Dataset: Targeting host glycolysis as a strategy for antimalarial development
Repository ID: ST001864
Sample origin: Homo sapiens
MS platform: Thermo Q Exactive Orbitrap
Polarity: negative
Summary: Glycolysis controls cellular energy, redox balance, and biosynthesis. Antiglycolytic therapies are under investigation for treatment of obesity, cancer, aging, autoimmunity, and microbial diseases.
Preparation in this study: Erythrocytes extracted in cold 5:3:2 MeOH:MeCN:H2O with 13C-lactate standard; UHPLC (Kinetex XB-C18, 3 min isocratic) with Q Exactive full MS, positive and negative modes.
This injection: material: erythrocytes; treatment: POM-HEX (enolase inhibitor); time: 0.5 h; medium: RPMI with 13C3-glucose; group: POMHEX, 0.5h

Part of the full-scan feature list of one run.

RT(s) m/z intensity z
3 60.016 1.6e6 -
3 68.012 1.4e6 -
5 68.012 1.5e6 -
5 75.007 8.2e5 -
5 106.039 2.0e5 -
6 152.045 7.0e4 -
8 60.016 1.7e6 -
8 68.013 1.5e6 -
8 75.007 7.8e5 -
13 60.016 1.5e6 1
13 178.043 1.1e4 -
14 83.023 1.3e6 -
14 74.023 2.6e5 -
14 152.045 6.3e4 -
15 68.012 1.5e6 -
15 75.007 8.2e5 -
15 85.003 8.7e5 -
15 106.039 2.0e5 -
15 91.028 1.0e5 -
17 61.019 2.1e4 -
18 68.013 1.3e6 -
20 60.016 1.6e6 -
20 152.045 5.9e4 -
21 68.012 1.5e6 -
21 85.003 8.5e5 -
21 98.023 7.2e5 -
21 269.248 1.1e4 -
21 199.133 1.0e4 -
23 74.023 2.6e5 -
25 60.016 1.3e6 -
25 61.987 4.6e5 -
26 85.003 8.3e5 -
27 60.016 1.4e6 -
27 68.013 1.3e6 -
27 228.204 1.0e4 -
29 72.991 4.8e5 -
30 68.012 1.5e6 -
30 74.023 2.5e5 -
30 91.028 1.0e5 -
32 60.016 1.5e6 -
33 75.007 8.5e5 -
33 83.023 1.4e6 -
33 85.003 9.9e5 -
33 113.034 3.5e5 -
33 74.023 2.8e5 -
33 106.039 2.2e5 -
35 83.023 1.3e6 -
35 75.007 8.5e5 -
35 72.991 5.0e5 -
35 65.997 3.2e5 -
35 96.007 2.1e5 -
35 136.050 1.2e5 1
35 91.028 1.2e5 -
36 68.012 1.6e6 -
36 98.023 8.0e5 -
36 92.024 2.8e5 -
36 96.968 2.0e5 -
36 97.039 1.7e5 -
36 434.265 1.0e4 -
38 60.016 1.5e6 -
39 209.057 1.0e4 -
40 83.023 1.2e6 -
40 98.023 7.2e5 -
40 91.028 9.6e4 -
40 60.018 5.8e4 -
43 85.003 8.5e5 -
43 75.007 8.1e5 -
43 74.023 2.6e5 -
43 68.013 1.4e6 -
43 60.018 2.8e4 -
44 203.082 2.0e5 1
45 98.023 7.6e5 -
45 91.028 1.2e5 -
45 136.050 1.1e5 -
47 83.023 1.3e6 -
47 72.991 4.6e5 -
47 95.979 1.0e4 -
47 60.018 2.9e4 -
48 68.013 1.4e6 -
50 60.016 1.6e6 -
50 68.012 1.5e6 -
50 83.023 1.3e6 -
50 85.003 9.1e5 -
50 75.007 8.3e5 -
50 72.991 4.9e5 -
50 74.023 2.8e5 -
53 159.101 1.2e4 -
54 369.925 1.1e4 -
54 208.061 1.3e4 -
55 60.016 1.5e6 -
55 173.081 1.1e4 -
57 83.023 1.3e6 -
58 135.055 1.1e4 -
59 68.013 1.4e6 -
60 85.003 9.2e5 -
60 75.007 8.2e5 -
60 65.997 2.9e5 -
60 91.028 1.1e5 -
60 136.050 9.6e4 -
60 118.925 2.6e4 -
62 60.016 1.4e6 -
63 98.023 6.6e5 -
65 75.007 7.5e5 -
65 611.144 2.6e5 1
65 354.061 1.6e5 -
65 338.066 5.5e4 -
65 61.019 2.0e4 -
66 68.012 1.5e6 -
66 65.997 2.8e5 -
66 92.024 2.4e5 -
66 211.928 9.6e4 -
66 168.026 8.0e4 -
66 210.930 6.4e4 -
67 134.893 9.2e6 -
67 136.890 2.9e6 -
67 135.893 1.1e6 -
67 199.804 4.7e5 -
67 132.899 4.5e5 -
67 259.022 3.7e5 -
67 137.890 3.4e5 -
67 305.068 2.6e5 2
67 133.013 2.6e5 -
67 425.080 1.9e5 1
67 147.028 1.3e5 -
67 261.038 1.3e5 -
67 138.889 9.0e4 -
67 260.088 8.1e4 -
67 300.048 7.3e4 -
67 247.093 6.4e4 -
67 60.018 5.0e4 -
67 565.047 4.0e4 -
67 146.044 9.4e6 1
67 195.050 8.3e6 1
67 132.029 8.1e6 1
67 89.023 2.2e6 -
67 163.839 1.3e6 -
67 128.034 1.3e6 1
67 165.836 1.3e6 -
67 191.055 1.0e6 -
67 165.039 9.7e5 -
67 177.039 8.4e5 1
67 162.841 6.9e5 -
67 164.838 6.0e5 -
67 290.088 5.5e5 -
67 160.841 5.0e5 -
67 162.838 4.3e5 -
67 167.833 4.0e5 -
67 318.076 3.8e5 -
67 102.054 2.8e5 -
67 149.044 2.7e5 -
67 171.005 2.7e5 -
67 236.077 2.5e5 -
67 144.868 2.4e5 -
67 96.007 2.1e5 -
67 166.834 2.1e5 -
67 229.011 2.0e5 -
67 99.924 1.9e5 -
67 203.066 1.8e5 -
67 261.028 1.7e5 -
67 267.072 1.7e5 -
67 115.002 1.7e5 -
67 168.990 1.4e5 -
67 250.093 1.3e5 -
67 262.032 1.3e5 -
67 193.034 1.3e5 -
67 209.066 1.2e5 -
67 272.089 8.2e4 -
67 171.040 7.1e4 -
67 167.996 6.7e4 -
67 231.018 6.5e4 -
67 241.011 5.4e4 -
67 160.060 5.2e4 -
67 189.051 4.6e4 -
67 233.077 4.3e4 -
67 303.094 3.9e4 -
67 175.035 3.3e4 -
67 242.078 3.2e4 -
67 147.042 3.0e4 -
68 96.968 3.9e6 -
68 78.957 6.7e5 -
68 131.045 6.4e5 -
68 104.033 4.9e5 -
68 154.927 3.0e5 -
68 200.932 2.8e5 -
68 204.004 2.7e5 -
68 189.988 2.3e5 -
68 202.929 1.1e5 -
68 225.986 8.6e4 -
68 206.001 8.2e4 -
68 191.985 7.3e4 -
69 92.926 1.5e7 -
69 94.923 9.7e6 -
69 96.920 1.6e6 -
69 152.882 8.4e5 -
69 150.885 8.0e5 -
69 108.900 6.0e6 -
69 110.897 3.9e6 -
69 102.955 3.2e6 -
69 104.952 1.1e6 -
69 146.982 5.7e5 -
69 112.894 5.6e5 -
69 203.020 4.6e5 -
69 205.017 1.1e5 -
70 218.042 1.2e7 1
70 89.023 1.0e7 1
70 215.032 1.0e7 1
70 116.971 6.7e6 1
70 132.945 3.2e6 -
70 145.060 3.0e6 1
70 118.929 1.8e6 -
70 112.984 1.5e6 -
70 134.942 1.1e6 -
70 124.006 7.7e5 -
70 272.098 6.5e5 -
70 128.958 6.3e5 -
70 120.926 6.3e5 -
70 269.088 5.4e5 -
70 157.010 3.6e5 -
70 298.910 3.0e5 -
70 288.882 2.7e5 -
70 282.937 2.4e5 -
70 198.975 2.4e5 -
70 290.879 2.3e5 -
70 274.866 2.2e5 -
70 370.884 2.1e5 -
70 380.913 2.1e5 -
70 356.869 2.1e5 -
70 266.835 2.1e5 -
70 258.892 2.0e5 -
70 272.908 1.9e5 -
70 213.048 1.9e5 -
70 386.859 1.8e5 -
70 264.837 1.8e5 -
70 218.994 1.8e5 -
70 364.811 1.7e5 -
70 372.843 1.7e5 -
70 372.882 1.7e5 -
70 370.979 1.6e5 -
70 274.905 1.6e5 -
70 388.856 1.6e5 -
70 282.808 1.5e5 -
70 184.959 1.5e5 -
70 162.956 1.5e5 -
70 304.856 1.5e5 -
70 362.814 1.4e5 -
70 444.912 1.4e5 -
70 306.853 1.3e5 -
70 190.904 1.3e5 -
70 300.908 1.2e5 -
70 210.962 1.2e5 -
70 280.811 1.1e5 -
70 216.907 1.0e5 -
70 206.878 1.0e5 -
70 364.939 1.0e5 -
70 292.966 9.7e4 -
71 182.065 8.2e6 1
71 179.055 7.4e6 1
71 127.000 6.0e6 1
71 61.987 4.4e6 -
71 311.024 3.1e6 1
71 306.076 2.5e6 1
71 142.974 2.5e6 -
71 295.050 2.2e6 1
71 92.033 1.7e6 -
71 71.012 1.7e6 1
71 242.087 1.4e6 -
71 228.071 1.4e6 -
71 321.052 1.4e6 -
71 239.077 1.3e6 1
71 225.061 1.2e6 1
71 119.033 1.2e6 -
71 161.044 1.2e6 1
71 305.078 1.1e6 -
71 120.037 1.1e6 -
71 113.023 9.6e5 -
71 116.033 9.2e5 -
71 74.022 6.8e5 -
71 87.007 6.5e5 -
71 143.034 6.5e5 -
71 180.049 5.1e5 -
71 216.027 4.9e5 -
71 171.026 4.6e5 -
71 417.154 4.4e5 -
71 213.016 4.3e5 -
71 224.978 3.8e5 -
71 344.032 3.5e5 -
71 393.027 3.5e5 -
71 312.926 3.3e5 -
71 328.058 3.3e5 -
71 209.004 3.3e5 -
71 122.043 3.3e5 -
71 131.033 3.2e5 -
71 403.055 3.0e5 -
71 74.023 2.9e5 -
71 491.004 2.8e5 -
71 296.952 2.8e5 -
71 409.001 2.6e5 -
71 61.019 2.6e5 -
71 328.900 2.4e5 -
71 118.049 2.4e5 -
71 125.034 2.3e5 -
71 85.028 2.2e5 -
71 324.090 2.2e5 -
71 404.958 2.1e5 -
71 90.017 2.1e5 -
71 384.956 2.0e5 -
71 230.923 2.0e5 -
71 129.018 2.0e5 -
71 130.049 2.0e5 -
71 475.029 1.9e5 -
71 181.070 1.8e5 -
71 321.080 1.8e5 -
71 134.044 1.7e5 -
71 396.887 1.7e5 -
71 291.007 1.7e5 -
71 476.988 1.6e5 -
71 378.955 1.5e5 -
71 365.139 1.5e5 -
71 243.038 1.4e5 -
71 395.024 1.3e5 -
71 412.901 1.3e5 -
71 152.045 1.3e5 -
71 151.051 1.3e5 -
71 136.050 1.2e5 -
71 330.898 1.2e5 -
71 134.035 1.2e5 -
71 377.053 1.1e5 -
71 87.035 1.1e5 -
71 315.018 1.1e5 -
71 298.949 1.1e5 -
71 115.030 1.1e5 -
71 186.037 1.0e5 -
71 379.011 1.0e5 -
71 468.956 1.0e5 -
71 387.082 9.9e4 -
71 174.087 9.8e4 -
71 476.932 9.6e4 -
71 478.890 9.4e4 -
71 232.920 8.6e4 -
71 382.911 8.5e4 -
71 156.026 7.8e4 -
71 328.135 7.7e4 -
71 237.091 7.3e7 1
71 335.068 4.1e6 1
71 319.094 4.0e6 1
71 235.075 1.5e6 -
71 164.054 1.2e6 -
71 88.039 1.2e6 -
71 101.023 1.0e6 -
71 79.956 7.8e5 -
71 130.061 6.8e5 -
71 417.071 6.5e5 -
71 102.026 5.7e5 -
71 513.145 5.6e5 -
71 420.165 4.4e5 -
71 238.089 4.1e5 -
71 515.048 4.0e5 -
71 433.045 3.8e5 -
71 497.171 3.6e5 -
71 401.097 2.7e5 -
71 410.903 2.5e5 -
71 212.064 2.5e5 -
71 337.054 2.2e5 -
71 79.955 2.2e5 -
71 340.064 2.1e5 -
71 403.000 2.0e5 -
71 228.039 1.8e5 -
71 501.032 1.6e5 -
71 420.932 1.6e5 -
71 516.950 1.5e5 -
71 597.051 1.5e5 -
71 338.929 1.3e5 -
71 203.994 1.2e5 -
71 613.025 1.2e5 -
71 188.020 1.1e5 -
71 493.001 1.1e5 -
71 426.877 9.8e4 -
72 114.054 1.0e6 -
72 220.082 1.9e5 -
72 346.055 1.0e5 -
73 63.961 4.4e6 -
73 116.070 3.4e6 1
73 138.055 9.7e5 -
73 198.074 8.1e5 -
73 256.059 3.4e5 -
73 125.016 3.4e5 -
73 132.011 3.0e5 -
73 184.097 2.3e5 -
73 174.029 1.9e5 -
73 100.039 7.5e4 -
73 220.047 4.6e4 -
73 130.086 1.2e7 1
73 60.016 5.0e6 -
73 180.065 1.3e6 -
73 61.016 1.3e6 -
73 212.090 1.1e6 -
73 148.042 8.3e5 -
73 188.045 7.4e5 -
73 228.064 4.9e5 -
73 410.221 4.9e5 -
